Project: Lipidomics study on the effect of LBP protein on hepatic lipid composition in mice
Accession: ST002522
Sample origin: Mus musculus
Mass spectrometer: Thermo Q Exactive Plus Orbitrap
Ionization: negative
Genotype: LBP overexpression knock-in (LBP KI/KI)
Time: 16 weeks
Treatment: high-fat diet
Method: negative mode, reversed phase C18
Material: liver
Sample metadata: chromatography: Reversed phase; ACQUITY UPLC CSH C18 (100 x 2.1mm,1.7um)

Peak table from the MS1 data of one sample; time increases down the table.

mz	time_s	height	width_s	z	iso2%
503.137	1147	9.1e4	125	-	-
515.112	1147	6.8e4	75	-	-
585.044	1147	4.4e4	97	-	-
218.815	1148	9.6e4	46	-	-
301.861	1148	8.1e4	110	-	-
606.192	1148	7.2e4	44	-	-
498.096	1148	6.6e4	59	-	-
438.815	1148	5.4e4	48	-	-
299.770	1148	5.2e4	120	-	-
386.929	1148	4.1e4	40	-	-
256.938	1148	3.5e4	90	-	-
297.867	1149	2.2e5	112	-	-
298.853	1149	2.2e5	148	-	-
299.864	1149	2.1e5	114	-	-
318.735	1149	2.0e5	8	-	-
219.890	1149	1.7e5	118	-	-
344.883	1149	1.7e5	94	-	-
586.038	1149	1.6e5	78	-	-
311.825	1149	8.4e4	110	-	-
499.828	1149	7.6e4	84	-	-
675.976	1149	6.2e4	35	-	-
608.190	1149	5.4e4	35	-	-
594.164	1149	5.1e4	114	-	-
377.684	1149	4.9e4	15	-	-
224.802	1149	4.5e4	16	-	-
327.252	1149	4.0e4	83	-	-
244.893	1149	3.8e4	6	-	-
459.324	1151	2.7e5	243	1	-
504.131	1151	2.5e5	133	-	-
584.041	1151	2.1e5	80	-	-
745.480	1151	1.6e5	127	1	26
534.153	1151	1.6e5	44	1	79
291.739	1151	1.6e5	38	-	-
699.474	1151	1.3e5	103	-	-
209.832	1151	1.0e5	120	-	-
403.262	1151	9.3e4	90	-	-
402.686	1151	9.3e4	18	-	-
220.812	1151	8.7e4	35	-	-
497.102	1151	8.2e4	67	-	-
383.674	1151	8.0e4	10	-	-
436.818	1151	7.5e4	30	-	-
494.620	1151	6.5e4	42	-	-
538.147	1151	5.5e4	70	-	-
626.088	1151	5.2e4	67	-	-
485.814	1151	5.2e4	112	-	-
275.782	1151	5.0e4	26	-	-
405.265	1151	4.5e4	65	-	-
404.683	1151	4.1e4	12	-	-
312.748	1151	4.1e4	19	-	-
272.094	1151	3.9e4	67	-	-
283.776	1151	3.7e4	7	-	-
418.069	1151	3.6e4	31	-	-
207.835	1152	2.7e5	120	-	-
221.887	1152	1.8e5	116	-	-
311.167	1152	3.9e4	87	-	-
371.794	1152	3.8e4	61	-	-
209.116	1152	3.6e4	29	-	-
420.838	1153	7.0e4	126	-	-
264.028	1155	1.9e5	185	-	-
331.883	1155	1.7e5	136	-	-
522.192	1155	1.1e5	184	-	-
307.896	1155	1.1e5	133	-	-
347.847	1155	5.1e4	131	-	-
207.868	1155	3.8e4	46	-	-
215.867	1156	2.4e5	135	-	-
514.160	1156	7.8e4	170	-	-
242.896	1156	4.5e4	86	-	-
324.925	1156	3.7e4	10	-	-
388.926	1156	3.7e4	51	-	-
269.138	1156	3.6e4	60	-	-
313.836	1158	6.4e4	117	-	-
391.869	1158	4.3e4	64	-	-
271.153	1158	3.9e4	36	-	-
253.143	1158	3.7e4	13	-	-
223.884	1159	6.3e4	113	-	-
735.451	1159	4.7e4	165	-	-
355.935	1160	6.3e4	84	-	-
513.166	1160	4.7e4	152	-	-
214.989	1160	4.1e4	27	-	-
229.179	1160	3.9e4	97	-	-
587.041	1160	3.7e4	15	-	-
292.771	1160	3.7e4	18	-	-
544.181	1165	1.2e5	97	-	-
257.937	1165	3.6e4	117	-	-
207.101	1165	3.5e4	33	-	-
301.541	1166	4.5e4	34	-	-
282.250	1166	3.5e4	14	-	-
214.953	1167	5.1e4	34	-	-
377.684	1167	3.8e4	20	-	-
268.799	1167	3.8e4	34	-	-
1094.296	1167	3.6e4	23	-	-
506.128	1169	7.3e4	122	-	-
459.079	1169	4.8e4	172	-	-
827.386	1169	3.9e4	50	-	-
500.364	1170	1.3e5	29	-	-
644.956	1170	9.6e4	78	-	-
339.252	1170	6.5e4	98	-	-
236.927	1170	4.6e4	163	-	-
253.143	1170	4.2e4	54	-	-
293.210	1170	4.0e4	203	-	-
272.094	1170	4.0e4	38	-	-
494.966	1171	4.2e4	53	-	-
417.831	1171	4.2e4	70	-	-
320.836	1171	3.9e4	56	-	-
225.895	1173	2.7e5	182	-	-
231.916	1173	2.2e5	133	-	-
217.864	1173	1.6e5	139	-	-
512.163	1173	1.5e5	169	-	-
250.980	1173	1.1e5	207	1	-
490.110	1173	5.4e4	118	-	-
313.822	1173	5.1e4	110	-	-
310.903	1173	5.0e4	120	-	-
516.186	1173	4.5e4	44	-	-
386.930	1173	4.4e4	29	-	-
396.958	1173	4.3e4	51	-	-
243.086	1173	4.0e4	112	-	-
513.376	1173	4.0e4	61	-	-
618.218	1173	3.8e4	82	-	-
986.634	1173	3.7e4	12	-	-
229.919	1174	2.8e5	142	-	-
233.929	1175	9.2e4	248	-	-
214.992	1175	5.1e4	12	-	-
312.868	1175	4.4e4	143	-	-
221.901	1178	7.0e4	129	-	-
221.080	1178	3.7e4	45	-	-
267.142	1179	1.2e5	162	-	-
214.950	1179	5.1e4	46	-	-
493.239	1179	4.5e4	93	-	-
307.802	1179	3.9e4	98	-	-
311.167	1179	3.7e4	34	-	-
301.539	1179	3.6e4	12	-	-
263.888	1181	1.1e5	129	-	-
700.478	1181	6.3e4	80	-	-
205.838	1182	2.5e5	120	-	-
217.996	1182	4.2e4	88	-	-
331.174	1182	3.9e4	57	-	-
283.153	1182	3.7e4	38	-	-
439.782	1182	3.6e4	44	-	-
389.841	1184	4.8e4	102	-	-
215.063	1184	4.2e4	14	-	-
527.066	1184	3.6e4	19	-	-
253.179	1184	3.5e4	20	-	-
985.630	1185	6.4e4	30	-	-
388.927	1185	4.2e4	14	-	-
399.870	1186	6.1e4	137	-	-
317.924	1186	5.7e4	146	-	-
553.836	1186	4.2e4	23	-	-
342.005	1186	4.2e4	46	-	-
232.060	1186	3.9e4	10	-	-
404.919	1186	3.7e4	34	-	-
554.837	1186	3.7e4	14	-	-
297.773	1188	6.7e4	116	-	-
616.221	1188	5.5e4	86	-	-
313.879	1188	5.0e4	7	-	-
249.148	1188	4.0e4	26	-	-
215.024	1189	6.5e4	91	-	-
391.092	1189	5.8e4	46	-	-
554.210	1189	5.7e4	88	-	-
253.106	1190	4.1e4	49	-	-
518.183	1190	3.9e4	99	-	-
303.143	1190	3.8e4	53	-	-
223.132	1190	3.5e4	24	-	-
215.067	1192	5.5e4	23	-	-
207.868	1192	4.9e4	41	-	-
252.914	1192	4.1e4	114	-	-
301.039	1193	4.2e4	71	-	-
418.038	1193	3.7e4	61	-	-
214.953	1194	5.3e4	18	-	-
215.028	1194	3.9e4	27	-	-
273.916	1197	3.7e4	31	-	-
406.815	1197	3.6e4	27	-	-
286.860	1198	5.9e4	132	-	-
227.892	1200	9.5e4	161	-	-
546.178	1200	8.6e4	80	-	-
248.055	1200	4.3e4	61	-	-
356.844	1200	4.2e4	35	-	-
267.150	1200	3.8e4	161	-	-
594.960	1201	8.9e4	83	-	-
332.016	1201	5.8e4	95	-	-
378.795	1201	5.5e4	47	-	-
939.624	1201	3.7e4	26	-	-
313.864	1203	2.0e5	163	-	-
317.080	1203	1.1e5	82	-	-
544.963	1203	6.2e4	87	-	-
288.857	1203	5.8e4	48	-	-
203.939	1203	5.8e4	172	-	-
349.943	1203	3.6e4	110	-	-
694.953	1204	6.4e4	67	-	-
215.063	1204	5.3e4	22	-	-
545.184	1204	4.0e4	83	-	-
744.949	1204	3.8e4	84	-	-
405.265	1204	3.7e4	19	-	-
226.828	1204	3.6e4	22	-	-
500.823	1205	1.4e5	65	-	-
594.071	1205	3.9e4	37	-	-
408.888	1205	3.9e4	107	-	-
587.236	1205	3.7e4	41	-	-
469.107	1207	6.5e4	55	-	-
472.333	1207	3.9e4	109	-	-
585.045	1207	3.7e4	15	-	-
288.899	1207	3.5e4	8	-	-
396.958	1208	4.0e4	27	-	-
215.030	1208	3.5e4	11	-	-
283.776	1209	4.4e4	60	-	-
204.979	1209	3.8e4	8	-	-
361.870	1211	5.7e4	57	-	-
214.950	1211	5.3e4	68	-	-
231.003	1211	4.2e4	139	-	-
291.885	1211	3.7e4	31	-	-
214.992	1212	4.9e4	40	-	-
527.356	1212	4.5e4	7	-	-
285.773	1212	3.5e4	26	-	-
390.867	1213	1.5e5	94	-	-
289.888	1213	7.9e4	74	-	-
377.708	1213	6.0e4	41	-	-
299.000	1213	4.8e4	19	-	-
417.831	1213	4.5e4	31	-	-
488.825	1213	4.1e4	155	-	-
349.844	1213	3.6e4	20	-	-
379.707	1213	3.6e4	43	-	-
375.711	1215	1.1e5	29	-	-
232.930	1215	1.1e5	119	-	-
449.810	1215	7.7e4	42	-	-
384.894	1215	6.1e4	33	-	-
229.935	1215	5.8e4	63	-	-
415.834	1215	5.8e4	75	-	-
272.094	1215	3.7e4	16	-	-
434.890	1215	3.7e4	27	-	-
357.876	1216	2.2e5	83	1	43
208.953	1216	1.0e5	84	-	-
316.907	1216	5.1e4	122	-	-
327.953	1216	4.4e4	19	-	-
424.831	1216	3.5e4	46	-	-
208.063	1217	1.9e5	22	-	-
429.857	1217	1.1e5	90	-	-
276.050	1217	5.2e4	23	-	-
552.117	1217	3.5e4	12	-	-
276.960	1217	3.5e4	11	-	-
425.863	1219	1.9e5	23	1	36
377.083	1219	1.8e5	35	-	-
379.080	1219	6.1e4	25	-	-
483.821	1219	5.2e4	33	-	-
490.821	1219	5.1e4	18	-	-
554.837	1219	4.9e4	19	-	-
415.107	1219	4.8e4	65	-	-
422.834	1219	4.8e4	19	-	-
391.894	1219	4.4e4	19	-	-
452.882	1219	4.3e4	15	-	-
296.888	1220	1.6e5	21	-	-
493.850	1220	1.4e5	21	-	-
364.875	1220	1.1e5	26	-	-
502.846	1220	1.0e5	16	-	-
388.823	1220	8.5e4	63	-	-
497.844	1220	7.1e4	36	-	-
218.982	1220	7.1e4	22	-	-
453.938	1220	5.7e4	52	-	-
228.901	1220	5.6e4	75	-	-
492.818	1220	5.0e4	19	-	-
230.898	1220	5.0e4	27	-	-
303.911	1220	4.8e4	187	-	-
827.386	1220	4.7e4	16	-	-
456.811	1220	4.5e4	59	-	-
631.822	1220	4.5e4	11	-	-
369.904	1220	4.5e4	18	-	-
560.806	1220	4.3e4	11	-	-
517.797	1220	4.3e4	19	-	-
432.862	1221	1.2e5	21	-	-
298.885	1221	8.4e4	63	-	-
366.872	1221	7.5e4	18	-	-
565.831	1221	6.3e4	21	-	-
495.847	1221	6.0e4	25	-	-
381.956	1221	5.7e4	27	-	-
272.796	1221	5.7e4	12	-	-
323.907	1221	5.5e4	34	-	-
1092.298	1221	5.1e4	40	-	-
383.878	1221	4.6e4	59	-	-
308.868	1221	4.4e4	67	-	-
626.794	1221	4.2e4	12	-	-
431.854	1221	4.2e4	53	-	-
592.785	1221	4.1e4	6	-	-
455.859	1221	3.7e4	8	-	-
619.796	1221	3.7e4	11	-	-
485.910	1221	3.6e4	14	-	-
398.852	1223	1.1e5	29	-	-
436.893	1223	1.0e5	42	-	-
629.825	1223	9.0e4	15	-	-
458.865	1223	8.9e4	14	-	-
570.834	1223	8.5e4	18	-	-
496.752	1223	6.9e4	19	-	-
451.865	1223	5.5e4	19	-	-
524.797	1223	4.7e4	21	-	-
459.881	1223	4.6e4	15	-	-
382.825	1223	4.0e4	19	-	-
275.878	1223	3.7e4	12	-	-
366.730	1223	3.6e4	11	-	-
214.988	1223	3.5e4	8	-	-
371.898	1224	2.3e5	64	-	-
568.837	1224	1.7e5	18	-	-
500.850	1224	1.6e5	15	-	-
636.824	1224	9.9e4	18	-	-
240.927	1224	9.8e4	32	-	-
362.734	1224	9.6e4	15	-	-
434.859	1224	8.0e4	15	-	-
697.812	1224	7.7e4	25	-	-
364.731	1224	7.4e4	12	-	-
638.821	1224	6.8e4	17	-	-
774.796	1224	5.2e4	17	-	-
270.799	1224	5.1e4	15	-	-
460.862	1224	4.1e4	11	-	-
455.099	1226	2.3e5	22	1	-
404.879	1226	1.8e5	14	1	51
594.839	1226	1.4e5	11	-	-
561.837	1226	1.1e5	16	-	-
333.936	1226	1.1e5	32	-	-
470.869	1226	9.8e4	17	-	-
538.856	1226	9.2e4	21	-	-
394.850	1226	8.3e4	11	-	-
392.854	1226	8.0e4	10	-	-
606.844	1226	7.7e4	18	-	-
330.865	1226	7.2e4	32	-	-
723.814	1226	6.5e4	19	-	-
706.809	1226	5.8e4	18	-	-
416.844	1226	5.8e4	46	-	-
484.831	1226	5.7e4	26	-	-
633.819	1226	5.2e4	19	-	-
472.866	1226	5.2e4	8	-	-
552.818	1226	5.2e4	19	-	-
215.068	1226	4.8e4	12	-	-
433.897	1226	3.8e4	16	-	-
652.800	1226	3.7e4	8	-	-
376.901	1227	1.4e5	23	-	-
341.107	1227	1.4e5	23	-	-
469.018	1227	1.2e5	23	-	-
401.923	1227	1.2e5	34	-	-
704.811	1227	1.0e5	17	-	-
334.895	1227	8.0e4	14	-	-
443.863	1227	6.7e4	33	-	-
688.793	1227	6.4e4	23	-	-
396.849	1227	5.9e4	11	-	-
579.238	1227	5.3e4	34	-	-
674.830	1227	4.8e4	14	-	-
537.094	1227	4.7e4	30	-	-
336.892	1227	4.6e4	12	-	-
528.849	1227	4.4e4	11	-	-
429.873	1227	3.5e4	15	-	-
512.875	1229	2.1e5	22	-	-
523.086	1229	1.4e5	21	-	-
466.839	1229	1.1e5	26	-	-
526.851	1229	8.8e4	15	-	-
620.806	1229	6.5e4	14	-	-
511.850	1229	6.1e4	26	-	-
437.891	1229	5.7e4	26	-	-
540.854	1229	4.7e4	6	-	-
608.841	1229	4.1e4	12	-	-
1094.297	1229	3.9e4	37	-	-
506.858	1229	3.8e4	7	-	-
575.861	1230	2.4e5	18	-	-
444.888	1230	2.0e5	21	-	-
711.834	1230	1.7e5	22	-	-
469.911	1230	1.3e5	21	-	-
605.885	1230	1.2e5	23	-	-
534.826	1230	1.0e5	21	-	-
579.869	1230	6.3e4	15	-	-
738.789	1230	6.0e4	10	-	-
375.875	1230	5.7e4	22	-	-
842.786	1230	5.2e4	11	-	-
563.835	1230	4.3e4	26	-	-
285.907	1230	4.2e4	15	-	-
756.781	1230	4.1e4	11	-	-
569.845	1230	4.1e4	8	-	-
850.814	1231	2.2e5	21	1	-
643.848	1231	1.9e5	18	-	-
673.867	1231	1.1e5	25	-	-
741.853	1231	1.0e5	23	-	-
611.858	1231	8.7e4	25	-	-
265.949	1231	6.9e4	26	-	-
840.784	1231	5.7e4	18	-	-
587.840	1231	5.4e4	40	-	-
365.910	1231	5.4e4	28	-	-
513.376	1231	3.9e4	8	-	-
292.985	1231	3.8e4	14	-	-
707.840	1233	2.5e5	28	-	-
716.838	1233	1.6e5	22	-	-
454.924	1233	1.3e5	22	-	-
779.822	1233	1.3e5	18	-	-
784.827	1233	1.3e5	22	-	-
412.849	1233	1.0e5	62	-	-
602.814	1233	9.0e4	19	-	-
772.798	1233	8.4e4	22	-	-
670.801	1233	7.5e4	14	-	-
250.963	1233	6.1e4	19	-	-
783.832	1233	4.8e4	19	-	-
580.863	1234	2.0e5	18	-	-
918.802	1234	1.5e5	15	-	-
537.899	1234	1.3e5	23	-	-
847.808	1234	1.1e5	18	-	-
543.871	1234	1.1e5	28	-	-
986.788	1234	8.6e4	21	-	-
343.993	1234	7.1e4	32	-	-
496.946	1234	6.1e4	25	-	-
